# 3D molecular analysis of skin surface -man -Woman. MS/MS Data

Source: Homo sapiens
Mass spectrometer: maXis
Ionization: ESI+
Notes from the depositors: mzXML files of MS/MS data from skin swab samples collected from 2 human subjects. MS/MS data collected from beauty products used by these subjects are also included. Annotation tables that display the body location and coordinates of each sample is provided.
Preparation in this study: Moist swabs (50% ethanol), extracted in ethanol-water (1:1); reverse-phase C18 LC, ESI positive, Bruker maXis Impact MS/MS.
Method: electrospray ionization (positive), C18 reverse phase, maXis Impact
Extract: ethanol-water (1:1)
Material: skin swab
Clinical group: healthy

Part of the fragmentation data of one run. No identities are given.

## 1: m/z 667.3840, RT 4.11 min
{199.1317, 46},{222.1370, 34},{354.7321, 34},{363.7052, 41},{440.1378, 48},{463.7785, 42},{498.7921, 35},{665.2305, 100},{665.4031, 50},{667.3769, 57}

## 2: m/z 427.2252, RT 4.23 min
{158.9033, 14},{163.1077, 9},{179.0678, 10},{227.1281, 10},{243.2324, 9},{262.0471, 9},{339.9997, 9},{374.2899, 9},{425.2473, 13},{427.2293, 100}

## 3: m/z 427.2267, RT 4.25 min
{143.0464, 32},{185.1343, 34},{196.0849, 41},{228.1927, 34},{258.1156, 43},{334.2084, 36},{393.2318, 32},{413.2188, 32},{425.2518, 94},{427.2226, 100}

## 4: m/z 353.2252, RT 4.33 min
{108.9973, 47},{110.9046, 48},{166.1283, 44},{279.0935, 50},{313.3271, 50},{324.0883, 50},{333.2013, 55},{351.2124, 56},{351.2916, 76},{353.2282, 100}

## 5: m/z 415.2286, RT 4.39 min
{133.1005, 14},{171.1029, 20},{227.1273, 15},{240.1513, 11},{274.9931, 14},{299.2230, 15},{349.0278, 12},{356.2404, 12},{395.2238, 12},{415.2314, 100}

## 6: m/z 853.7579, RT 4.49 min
{102.0638, 67},{133.0866, 73},{205.0897, 82},{366.7322, 70},{593.1034, 100},{669.1945, 97},{719.4016, 68},{842.2210, 74},{850.7731, 73},{851.4836, 70}

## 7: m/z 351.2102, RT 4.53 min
{93.9948, 11},{158.8982, 11},{216.8678, 11},{225.1872, 11},{258.0611, 12},{334.1427, 12},{336.9972, 13},{346.0036, 11},{349.1905, 11},{351.2121, 100}

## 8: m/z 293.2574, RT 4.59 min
{106.9831, 30},{118.0041, 22},{147.0924, 29},{158.1242, 22},{160.1353, 100},{163.1128, 22},{183.0983, 22},{227.9523, 22},{238.0646, 26},{277.2117, 24}

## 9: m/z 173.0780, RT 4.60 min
{108.9993, 35},{113.9663, 39},{115.9335, 48},{130.0709, 40},{132.0050, 41},{133.0038, 50},{134.0846, 35},{136.0366, 40},{155.9717, 42},{173.0798, 100}

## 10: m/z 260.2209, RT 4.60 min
{106.0915, 29},{155.8947, 28},{196.0736, 24},{199.1678, 24},{201.0003, 16},{223.1699, 32},{224.1193, 44},{253.0471, 21},{258.0929, 37},{260.2180, 100}

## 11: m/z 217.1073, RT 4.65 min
{138.9960, 17},{175.0035, 13},{177.0101, 10},{179.0574, 13},{196.9695, 6},{215.0811, 8},{217.1051, 100}

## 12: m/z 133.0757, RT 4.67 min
{92.0536, 20},{97.1249, 7},{111.0241, 17},{112.0308, 10},{113.9643, 15},{114.0982, 11},{117.0462, 18},{131.0602, 13},{133.0773, 100}

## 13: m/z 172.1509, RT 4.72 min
{91.9150, 16},{115.0823, 15},{125.1412, 16},{127.1080, 15},{128.1136, 43},{142.1248, 17},{143.1344, 16},{154.9693, 16},{170.1564, 14},{172.1520, 100}

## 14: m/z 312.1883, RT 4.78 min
{151.1165, 48},{191.9933, 44},{220.1243, 46},{222.1011, 57},{225.8717, 40},{228.9448, 44},{229.0924, 46},{244.8771, 51},{247.0932, 54},{275.1966, 100}

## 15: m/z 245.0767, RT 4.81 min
{109.0036, 63},{138.1222, 80},{147.1287, 100},{160.0772, 73},{173.9468, 68},{183.1280, 83},{187.1164, 83},{188.0159, 70},{227.0609, 78},{229.0746, 85}

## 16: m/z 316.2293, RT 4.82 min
{106.9585, 79},{118.0842, 96},{149.0662, 80},{229.8372, 73},{236.8993, 100},{255.1636, 66},{256.1309, 75},{270.1337, 98},{272.9277, 75},{316.2263, 73}

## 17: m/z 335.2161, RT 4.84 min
{136.9018, 33},{183.1281, 35},{203.1083, 26},{229.1922, 27},{230.0939, 36},{264.9581, 28},{276.8940, 38},{277.2220, 38},{333.1456, 28},{335.2164, 100}

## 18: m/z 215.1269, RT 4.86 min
{105.0555, 100},{118.1058, 61},{120.8313, 53},{125.9865, 55},{144.0766, 86},{170.0839, 73},{173.9940, 70},{186.2137, 67},{193.1146, 76},{197.1147, 77}

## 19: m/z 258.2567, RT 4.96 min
{107.0881, 77},{143.1059, 64},{160.2005, 11},{173.0109, 28},{213.1532, 62},{239.2513, 100}

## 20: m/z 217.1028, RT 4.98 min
{125.1280, 10},{133.9904, 9},{149.1585, 10},{153.1342, 10},{188.0895, 10},{193.0095, 9},{199.1147, 10},{215.0561, 9},{215.0905, 9},{217.1033, 100}

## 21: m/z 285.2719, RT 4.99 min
{103.0695, 79},{113.0611, 83},{119.0876, 79},{189.0733, 79},{195.0581, 68},{224.0332, 85},{245.0741, 76},{268.2724, 87},{283.0742, 100},{283.1462, 87}

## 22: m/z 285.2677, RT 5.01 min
{156.1436, 77},{175.1616, 100},{184.1124, 92},{187.1682, 79},{221.1207, 85},{225.1189, 72},{266.2197, 75},{270.2777, 87},{283.1547, 70},{283.1882, 75}

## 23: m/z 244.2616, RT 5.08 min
{110.1075, 10},{167.9931, 16},{172.0724, 5},{180.1355, 21},{181.0841, 14},{192.1338, 13},{207.9868, 17},{223.1284, 13},{244.2638, 100}

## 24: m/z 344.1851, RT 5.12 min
{79.9676, 26},{162.0219, 100},{230.9307, 17},{232.0510, 14},{240.2306, 39},{248.9802, 21},{287.1975, 20},{291.1910, 16},{301.8725, 15},{303.1913, 7}

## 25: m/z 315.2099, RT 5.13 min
{107.0861, 86},{118.9074, 98},{148.9156, 77},{149.0200, 75},{149.0929, 100},{192.9570, 95},{207.1670, 89},{223.9916, 75},{243.0309, 100},{273.2072, 77}

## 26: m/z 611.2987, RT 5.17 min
{186.8524, 28},{227.0609, 26},{234.0683, 30},{262.1150, 29},{262.9856, 26},{336.1944, 29},{421.0440, 26},{477.0986, 31},{593.3363, 29},{611.3008, 100}

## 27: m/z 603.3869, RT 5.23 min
{203.0600, 33},{225.1100, 45},{357.2102, 34},{422.6752, 39},{531.8897, 33},{542.0907, 34},{581.5529, 34},{583.3193, 100},{584.2869, 61},{601.3122, 34}

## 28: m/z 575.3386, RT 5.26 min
{245.1407, 51},{369.2247, 62},{387.2328, 100},{388.2360, 41},{415.2307, 41},{416.2389, 52},{417.2423, 45},{526.5027, 37},{557.3272, 52},{558.3373, 84}

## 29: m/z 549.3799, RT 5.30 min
{310.9889, 55},{330.9311, 65},{341.2301, 58},{378.4093, 73},{421.2397, 57},{491.0038, 65},{495.3128, 57},{528.0039, 90},{546.3798, 53},{547.3580, 100}

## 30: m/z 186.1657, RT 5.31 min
{111.1164, 12},{112.0750, 12},{142.1202, 23},{143.9977, 15},{144.9953, 12},{145.9337, 12},{157.0748, 13},{170.1478, 14},{184.0852, 14},{186.1659, 100}

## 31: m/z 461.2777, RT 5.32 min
{217.1200, 28},{246.1463, 26},{273.1624, 28},{298.1358, 39},{318.1684, 28},{318.2180, 30},{319.2342, 39},{393.1569, 28},{393.3112, 100},{445.3221, 28}

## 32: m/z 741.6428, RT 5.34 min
{268.2620, 91},{349.1989, 26},{359.0216, 30},{368.3578, 34},{371.3199, 100},{393.3073, 67},{438.1908, 39},{647.1041, 33},{738.2572, 36},{741.6448, 39}

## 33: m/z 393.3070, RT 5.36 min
{108.0438, 10},{126.0568, 11},{142.0296, 10},{268.2636, 17},{279.9589, 11},{319.2664, 11},{330.1788, 10},{335.3009, 9},{373.6898, 10},{393.3088, 100}

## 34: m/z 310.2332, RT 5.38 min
{84.9510, 9},{143.9404, 8},{164.9223, 12},{231.1725, 9},{239.7409, 8},{264.1291, 11},{268.2598, 23},{295.2357, 10},{296.1734, 9},{310.2343, 100}

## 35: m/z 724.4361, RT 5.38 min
{166.0693, 14},{291.0685, 14},{340.7855, 24},{394.3019, 17},{437.1938, 100},{438.0267, 16},{438.1957, 53},{505.0468, 14},{552.1540, 14},{674.3625, 15}

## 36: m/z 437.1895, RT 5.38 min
{82.0902, 11},{144.0860, 11},{225.8777, 11},{330.7320, 12},{383.2834, 12},{410.3781, 11},{418.2348, 13},{421.4562, 14},{435.2762, 11},{437.1920, 100}

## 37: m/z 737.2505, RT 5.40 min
{134.0295, 79},{157.0200, 81},{158.0141, 88},{177.0524, 100},{207.0724, 75},{276.1591, 92},{337.1766, 90},{353.2340, 100},{368.8849, 77},{519.2880, 81}

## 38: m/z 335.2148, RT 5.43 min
{111.0451, 19},{117.0936, 24},{207.0954, 20},{241.0030, 21},{253.2248, 14},{257.2596, 24},{283.1579, 21},{289.1608, 27},{322.9645, 15},{335.2180, 100}

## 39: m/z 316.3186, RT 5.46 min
{106.0924, 31},{135.1214, 22},{160.0443, 27},{234.9702, 25},{254.0328, 34},{269.2696, 24},{272.2046, 24},{314.3198, 26},{314.6742, 25},{316.3194, 100}

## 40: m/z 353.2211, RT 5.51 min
{173.0790, 39},{185.9883, 46},{194.9636, 46},{235.1138, 39},{266.2000, 39},{289.2246, 38},{307.9223, 43},{315.6707, 50},{334.6525, 42},{351.2118, 100}

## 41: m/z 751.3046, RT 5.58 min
{199.2494, 53},{225.0829, 33},{245.1170, 33},{288.8692, 37},{353.0170, 33},{437.1932, 100},{438.1947, 77},{459.6513, 31},{633.3515, 33},{749.4580, 33}

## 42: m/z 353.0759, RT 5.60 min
{142.1244, 15},{149.1317, 16},{193.1256, 20},{201.9780, 20},{285.0598, 27},{303.0422, 18},{311.1257, 100},{312.1306, 35},{313.1282, 34},{346.2112, 17}

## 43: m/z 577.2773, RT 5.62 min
{132.0327, 10},{142.9466, 12},{219.9415, 11},{311.1246, 100},{312.1302, 27},{313.1242, 20},{336.1544, 10},{352.1579, 10},{489.6780, 12},{539.3649, 12}

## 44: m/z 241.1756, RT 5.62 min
{97.0642, 27},{128.9569, 27},{143.9525, 29},{171.0925, 31},{197.1092, 22},{200.1299, 26},{221.1888, 29},{223.1198, 35},{225.1876, 32},{241.1777, 100}

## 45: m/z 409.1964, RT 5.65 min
{117.9588, 19},{203.1252, 21},{207.9756, 23},{311.1225, 18},{323.2185, 20},{327.8180, 22},{346.1188, 18},{348.1879, 21},{366.7057, 20},{409.1971, 100}

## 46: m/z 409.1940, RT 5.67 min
{129.1105, 15},{153.0898, 16},{201.1728, 15},{214.0956, 15},{327.0545, 17},{330.1425, 20},{371.1664, 16},{407.1885, 16},{407.2957, 15},{409.1947, 100}

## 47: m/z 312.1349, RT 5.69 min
{105.0488, 100},{161.1061, 75},{178.1265, 90},{184.9963, 83},{185.0829, 78},{211.0606, 89},{217.1964, 86},{230.8853, 70},{273.9906, 65},{297.2981, 67}

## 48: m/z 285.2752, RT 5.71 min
{95.1075, 21},{103.0796, 35},{225.1336, 28},{239.0389, 24},{265.2429, 33},{283.2783, 20},{285.2778, 100}

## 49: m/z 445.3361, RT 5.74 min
{171.1391, 12},{309.2961, 10},{343.2775, 11},{349.6895, 11},{357.1646, 12},{383.9422, 11},{387.2326, 10},{417.3927, 11},{443.3461, 12},{445.3370, 100}

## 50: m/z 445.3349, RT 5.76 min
{133.0866, 33},{211.0636, 26},{242.0330, 26},{259.0726, 24},{307.8944, 31},{342.2716, 24},{357.1498, 28},{360.0290, 24},{411.1592, 25},{445.3387, 100}

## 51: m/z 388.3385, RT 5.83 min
{136.9202, 37},{149.0199, 19},{167.1765, 23},{233.0493, 21},{269.2547, 19},{270.2503, 39},{369.2249, 27},{385.3473, 20},{386.3363, 20},{388.3392, 100}

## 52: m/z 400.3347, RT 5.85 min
{158.9135, 35},{253.8808, 52},{281.2531, 100},{282.2562, 57},{291.7380, 35},{318.9499, 39},{334.1976, 37},{358.1547, 38},{362.1543, 45},{398.3632, 48}

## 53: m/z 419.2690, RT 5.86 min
{129.0698, 32},{289.1332, 25},{316.7679, 34},{335.1624, 30},{338.1823, 27},{378.9402, 25},{394.9308, 26},{417.0922, 27},{417.2612, 25},{419.2672, 100}

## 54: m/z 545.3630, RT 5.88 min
{99.0426, 37},{267.0612, 37},{275.1712, 41},{373.2168, 32},{489.4885, 40},{507.4921, 35},{519.9731, 39},{527.0172, 35},{543.3678, 43},{545.3585, 100}

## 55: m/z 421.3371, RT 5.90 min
{284.0158, 6},{296.2887, 13},{317.0264, 7},{317.9377, 6},{329.2499, 8},{343.0304, 7},{364.3199, 6},{378.2663, 7},{401.2840, 8},{421.3388, 100}

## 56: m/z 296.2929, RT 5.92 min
{112.0856, 7},{143.1203, 7},{168.1377, 7},{233.0768, 7},{239.1468, 7},{257.2532, 6},{271.8733, 7},{277.1853, 7},{291.8196, 7},{296.2946, 100}

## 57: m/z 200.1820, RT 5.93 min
{96.9623, 21},{139.1110, 31},{140.1080, 24},{144.0002, 25},{158.9662, 26},{159.9916, 27},{169.1586, 24},{182.9557, 24},{183.9638, 24},{200.1841, 100}

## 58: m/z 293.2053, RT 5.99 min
{118.0863, 18},{126.9623, 16},{160.1354, 100},{161.1364, 35},{168.1455, 15},{170.0294, 17},{173.8628, 25},{229.0414, 18},{245.0673, 24},{291.1808, 34}

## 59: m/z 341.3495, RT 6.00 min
{116.9903, 26},{122.0704, 31},{189.9308, 23},{199.1653, 27},{279.2068, 33},{296.3483, 24},{322.2531, 25},{339.1858, 28},{339.2554, 23},{341.3505, 100}

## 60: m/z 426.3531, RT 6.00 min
{175.1352, 36},{292.0576, 39},{307.2766, 36},{316.6793, 30},{365.2513, 30},{380.1615, 30},{383.6695, 33},{394.3102, 29},{423.7434, 29},{426.3556, 100}

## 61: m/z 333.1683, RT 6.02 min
{151.0774, 18},{159.0088, 16},{181.8214, 14},{218.1917, 18},{237.2210, 18},{253.2145, 100},{254.2189, 13},{294.2451, 18},{313.1846, 15},{331.3405, 13}

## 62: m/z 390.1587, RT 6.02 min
{191.1065, 36},{197.0811, 37},{225.1537, 71},{243.1550, 37},{253.2090, 46},{271.1944, 38},{349.1323, 100},{367.1437, 59},{368.1742, 34},{388.3458, 97}

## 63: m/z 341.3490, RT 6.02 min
{139.0710, 15},{240.2313, 15},{246.1370, 11},{262.1858, 12},{296.2916, 14},{297.2946, 14},{305.0237, 13},{313.1688, 11},{339.1930, 15},{341.3511, 100}

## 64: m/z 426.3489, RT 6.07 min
{127.0765, 29},{169.9773, 29},{175.9259, 32},{322.3062, 100},{357.2057, 25},{383.1703, 29},{383.2534, 29},{417.2380, 29},{424.1691, 29},{424.2478, 29}

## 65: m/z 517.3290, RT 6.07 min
{92.0448, 41},{183.1277, 29},{223.1313, 31},{227.1505, 43},{324.2278, 31},{329.2063, 45},{453.2902, 28},{499.1735, 31},{513.8054, 28},{517.3290, 100}

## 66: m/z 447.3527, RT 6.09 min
{101.8549, 12},{269.1664, 12},{286.1396, 12},{365.1259, 18},{365.8868, 13},{389.3447, 12},{436.0811, 11},{445.2468, 15},{445.3131, 57},{447.3560, 100}

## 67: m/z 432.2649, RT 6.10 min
{134.9944, 54},{240.9815, 56},{269.1827, 100},{269.2317, 55},{338.0982, 65},{348.9162, 62},{352.1914, 66},{368.1439, 56},{429.3870, 56},{432.2709, 67}

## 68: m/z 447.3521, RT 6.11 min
{125.0991, 7},{129.9010, 9},{177.1135, 8},{239.2085, 8},{315.1126, 9},{341.9251, 8},{351.1354, 10},{443.3006, 8},{445.3127, 35},{447.3554, 100}

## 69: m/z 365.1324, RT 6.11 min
{113.0993, 5},{135.8722, 4},{188.1006, 5},{203.8378, 5},{269.1600, 5},{299.1748, 5},{305.9005, 6},{309.2231, 5},{320.9472, 5},{365.1342, 100}

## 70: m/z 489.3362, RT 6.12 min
{144.1030, 20},{204.0510, 22},{205.1840, 21},{345.1941, 21},{392.9443, 29},{439.1579, 23},{454.7880, 20},{473.5411, 24},{487.2151, 20},{489.3383, 100}

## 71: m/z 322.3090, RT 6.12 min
{85.0832, 62},{131.0832, 82},{150.9088, 82},{209.1915, 68},{209.9261, 82},{210.1511, 78},{255.1255, 75},{279.0973, 68},{287.2652, 100},{305.2499, 70}

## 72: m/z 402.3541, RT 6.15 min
{145.0504, 24},{179.1159, 25},{283.2616, 100},{296.2973, 29},{332.9146, 30},{341.9182, 24},{382.1507, 24},{400.3133, 23},{400.3712, 42},{402.3575, 32}

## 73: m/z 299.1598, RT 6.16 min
{137.1345, 45},{139.1085, 52},{144.9617, 50},{184.8826, 48},{215.9340, 45},{218.0241, 43},{239.2359, 46},{257.2478, 100},{271.1189, 43},{282.2786, 43}

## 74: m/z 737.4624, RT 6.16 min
{131.0647, 28},{156.8978, 28},{277.0891, 27},{298.1770, 32},{349.6783, 31},{421.4481, 29},{544.7390, 31},{675.5208, 31},{734.0743, 33},{737.4689, 100}

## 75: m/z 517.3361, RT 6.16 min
{155.0982, 24},{225.1187, 19},{229.1015, 19},{308.1597, 19},{408.9183, 20},{437.2451, 19},{515.2548, 20},{515.3040, 19},{515.3729, 19},{517.3302, 100}

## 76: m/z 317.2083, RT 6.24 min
{126.9645, 19},{190.0844, 24},{205.0214, 30},{243.8382, 12},{277.1923, 32},{315.1017, 22},{315.1406, 72},{315.2288, 82},{315.3402, 26},{317.2072, 100}

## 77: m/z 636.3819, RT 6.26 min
{108.0954, 34},{307.1614, 31},{345.0088, 31},{365.1353, 100},{366.1333, 49},{418.6502, 34},{432.7749, 31},{580.4490, 31},{629.9804, 39},{632.1852, 37}

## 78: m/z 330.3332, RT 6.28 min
{97.0642, 23},{163.0748, 23},{212.2458, 29},{249.9924, 20},{253.2059, 21},{287.2819, 26},{294.3067, 34},{312.3246, 100},{313.3368, 29},{330.3368, 36}

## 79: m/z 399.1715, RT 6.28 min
{116.0730, 22},{142.9449, 58},{177.9062, 24},{235.1413, 26},{262.7114, 24},{265.9664, 22},{283.2632, 100},{317.0018, 23},{364.7381, 24},{387.9500, 28}

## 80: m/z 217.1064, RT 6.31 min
{153.0923, 15},{167.8797, 10},{187.1272, 11},{199.1343, 16},{217.1057, 100}

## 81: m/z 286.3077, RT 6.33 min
{91.8941, 12},{95.0843, 12},{148.9082, 11},{180.7790, 14},{195.1664, 10},{231.1514, 13},{243.2325, 8},{249.1214, 10},{252.2376, 12},{286.3101, 100}

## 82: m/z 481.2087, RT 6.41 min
{146.0781, 20},{225.1489, 30},{241.1444, 20},{269.1851, 22},{283.2706, 26},{314.1592, 22},{345.7263, 25},{401.2651, 24},{479.3136, 21},{481.2102, 100}

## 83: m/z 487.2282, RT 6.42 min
{142.9379, 5},{151.0309, 2},{250.1654, 1},{270.0060, 2},{349.1056, 1},{365.1470, 2},{404.2515, 1},{442.1930, 2},{452.8289, 2},{487.2306, 100}

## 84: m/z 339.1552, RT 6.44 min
{101.0771, 6},{142.9414, 10},{153.1317, 6},{163.0773, 6},{192.9874, 5},{221.1798, 7},{222.8552, 6},{303.3160, 5},{337.1053, 5},{339.1560, 100}

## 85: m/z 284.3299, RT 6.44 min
{118.9963, 9},{127.1126, 10},{191.1780, 10},{219.2071, 10},{220.2130, 10},{226.7820, 9},{265.2560, 9},{268.3083, 10},{275.2240, 10},{284.3304, 100}

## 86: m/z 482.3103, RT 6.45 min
{144.0790, 68},{199.8652, 38},{225.1486, 40},{279.1801, 38},{280.9119, 47},{283.2616, 62},{343.2037, 38},{446.2970, 37},{448.2036, 38},{482.3139, 100}

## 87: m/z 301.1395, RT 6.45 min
{104.9815, 12},{119.9970, 13},{161.1414, 22},{190.9937, 21},{241.2317, 6},{245.0721, 18},{246.0839, 15},{259.1398, 22},{285.1842, 14},{301.1375, 100}

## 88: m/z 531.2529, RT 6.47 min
{146.0996, 6},{199.1314, 6},{252.1680, 6},{320.2483, 5},{340.1649, 6},{348.9232, 6},{433.8062, 6},{529.2440, 5},{529.3133, 8},{531.2550, 100}

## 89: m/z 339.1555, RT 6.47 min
{117.9522, 14},{142.1244, 10},{142.9430, 13},{144.9401, 9},{169.1300, 14},{271.0795, 11},{275.8878, 13},{301.1438, 16},{337.1654, 12},{339.1558, 100}

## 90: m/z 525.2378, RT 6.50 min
{84.0528, 18},{177.1185, 20},{184.0743, 18},{225.1559, 29},{233.0664, 29},{254.2486, 23},{269.1729, 29},{331.2136, 27},{332.2212, 18},{525.2429, 100}

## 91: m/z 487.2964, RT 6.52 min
{124.9855, 13},{133.0892, 14},{151.1092, 14},{239.1461, 25},{301.2708, 12},{407.3328, 100},{408.3397, 37},{411.2598, 13},{452.3335, 12},{485.2967, 21}

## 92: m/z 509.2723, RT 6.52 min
{124.0816, 12},{155.1057, 12},{177.1106, 12},{325.6702, 12},{356.3227, 13},{429.3191, 100},{430.2534, 12},{430.3191, 25},{483.2340, 13},{507.3080, 20}

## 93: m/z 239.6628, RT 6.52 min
{134.1009, 38},{181.0869, 60},{183.2114, 49},{195.1442, 62},{196.1351, 41},{204.1247, 100},{218.1358, 53},{218.1858, 48},{219.1098, 51},{236.1279, 52}

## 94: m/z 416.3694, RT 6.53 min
{152.0598, 41},{171.1053, 33},{241.2069, 30},{297.2797, 83},{298.1599, 31},{345.1714, 32},{375.2262, 32},{414.2842, 32},{414.3612, 45},{416.3726, 100}

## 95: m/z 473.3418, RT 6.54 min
{157.1048, 21},{166.0925, 22},{204.0992, 24},{215.1540, 21},{331.1630, 24},{347.1784, 23},{391.8598, 31},{471.2784, 23},{471.3114, 28},{473.3480, 100}

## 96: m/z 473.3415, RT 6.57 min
{141.0588, 36},{203.0684, 27},{206.8262, 34},{353.0956, 28},{367.2049, 26},{441.2476, 46},{471.2621, 40},{471.3065, 32},{471.7407, 31},{473.3445, 100}

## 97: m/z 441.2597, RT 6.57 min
{135.0082, 13},{261.1685, 14},{283.2516, 20},{293.1366, 13},{321.7317, 12},{333.0816, 12},{341.3296, 12},{365.2740, 14},{439.2576, 18},{441.2616, 100}

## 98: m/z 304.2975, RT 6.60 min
{91.0547, 8},{102.8877, 11},{105.0732, 7},{137.1346, 10},{156.9925, 9},{172.8173, 8},{245.0796, 8},{285.2681, 7},{286.2522, 8},{304.2974, 100}

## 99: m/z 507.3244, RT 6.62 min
{288.7950, 10},{301.7169, 9},{338.2372, 9},{422.2268, 9},{429.3185, 9},{433.2430, 10},{467.2863, 11},{485.9680, 11},{504.3140, 14},{507.3293, 100}

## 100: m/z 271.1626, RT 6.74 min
{93.0692, 25},{111.1101, 20},{135.0081, 28},{181.0520, 23},{183.0740, 25},{186.9421, 20},{192.1807, 23},{197.0085, 23},{269.2151, 30},{271.1631, 100}

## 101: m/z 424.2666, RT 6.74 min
{159.1167, 11},{163.0594, 14},{323.2326, 13},{324.3201, 21},{329.1813, 14},{333.9901, 16},{376.3450, 14},{392.7466, 11},{421.2643, 11},{424.2676, 100}

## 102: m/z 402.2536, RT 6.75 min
{195.1275, 12},{197.8781, 14},{296.3036, 12},{307.6638, 14},{319.2804, 14},{365.7304, 14},{392.2537, 14},{399.2773, 16},{400.1803, 12},{402.2567, 100}

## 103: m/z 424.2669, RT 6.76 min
{133.0842, 25},{162.0242, 24},{183.9745, 21},{209.0156, 20},{262.9080, 21},{288.9233, 27},{324.3227, 33},{331.8840, 20},{397.6721, 21},{424.2701, 100}

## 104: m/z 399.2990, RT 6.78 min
{125.0589, 94},{188.9692, 100},{225.1097, 88},{244.1116, 94},{251.1925, 88},{260.1402, 98},{264.9254, 90},{283.2548, 94},{288.1255, 100},{353.2226, 98}

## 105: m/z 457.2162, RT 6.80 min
{133.0888, 23},{173.9782, 19},{181.1029, 20},{275.2074, 24},{298.1530, 18},{305.2461, 19},{413.2843, 17},{415.2529, 22},{454.3038, 19},{457.2213, 100}

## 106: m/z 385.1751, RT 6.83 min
{165.0144, 11},{236.8593, 14},{282.2810, 13},{341.0427, 12},{342.2176, 10},{343.2108, 11},{345.2120, 10},{358.8553, 14},{383.1913, 50},{385.1778, 100}

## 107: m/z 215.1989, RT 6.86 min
{100.0791, 65},{129.0471, 100},{157.0972, 50},{173.1522, 91},{174.9849, 82},{179.0652, 72},{179.1451, 24},{186.1320, 46},{213.1037, 63},{215.2006, 89}

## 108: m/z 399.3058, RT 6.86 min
{100.9590, 22},{179.1664, 20},{200.0113, 21},{281.2470, 37},{296.2991, 23},{307.1612, 21},{379.1994, 23},{397.2514, 27},{397.7156, 27},{399.3093, 100}

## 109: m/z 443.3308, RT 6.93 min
{75.0795, 11},{183.9258, 14},{253.1929, 12},{309.2750, 14},{322.9678, 13},{385.1732, 14},{407.3903, 12},{441.2585, 15},{441.3243, 19},{443.3344, 100}

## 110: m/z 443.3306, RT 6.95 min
{133.1025, 15},{144.0717, 20},{255.2300, 17},{304.9817, 21},{376.9859, 15},{380.1805, 15},{385.1792, 15},{441.2740, 18},{441.7592, 19},{443.3296, 100}

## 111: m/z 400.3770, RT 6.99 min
{125.0989, 9},{160.1324, 7},{161.1337, 8},{202.8074, 8},{258.9506, 9},{304.7210, 7},{311.2931, 43},{312.2961, 13},{338.7091, 10},{400.3764, 100}

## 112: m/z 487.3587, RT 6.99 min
{135.0034, 9},{191.1806, 8},{255.1473, 9},{351.2466, 14},{361.1320, 8},{413.1990, 10},{446.4017, 9},{484.2842, 9},{485.2703, 9},{487.3608, 100}

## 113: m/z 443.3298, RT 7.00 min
{219.8940, 10},{221.1440, 11},{273.0621, 11},{273.0884, 14},{377.2603, 13},{423.9642, 11},{425.1370, 17},{429.2956, 10},{429.3946, 16},{443.3329, 100}

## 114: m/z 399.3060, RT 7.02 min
{271.9780, 10},{297.1880, 10},{310.9326, 9},{311.2934, 42},{312.2965, 14},{345.1416, 13},{357.7815, 10},{380.9958, 9},{397.2831, 11},{399.3071, 100}

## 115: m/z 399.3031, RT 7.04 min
{75.9476, 9},{151.0993, 10},{311.2888, 12},{313.3037, 10},{357.1344, 9},{357.1795, 11},{382.7030, 11},{384.3322, 9},{397.2462, 10},{399.3069, 100}

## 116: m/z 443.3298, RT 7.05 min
{174.1304, 16},{191.8250, 14},{281.0118, 23},{296.1391, 14},{408.1981, 16},{409.2563, 23},{412.2571, 19},{441.2805, 17},{441.3114, 14},{443.3318, 100}

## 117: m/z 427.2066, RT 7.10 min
{107.0366, 3},{142.9380, 4},{220.9400, 3},{226.9588, 3},{227.0697, 3},{275.9110, 3},{309.2787, 3},{348.8936, 4},{425.3177, 4},{427.2082, 100}

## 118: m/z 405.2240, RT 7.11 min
{208.0472, 17},{209.1106, 14},{284.9186, 15},{293.2183, 13},{325.2704, 100},{326.2742, 20},{389.2992, 13},{402.3969, 13},{403.2037, 14},{405.2284, 29}
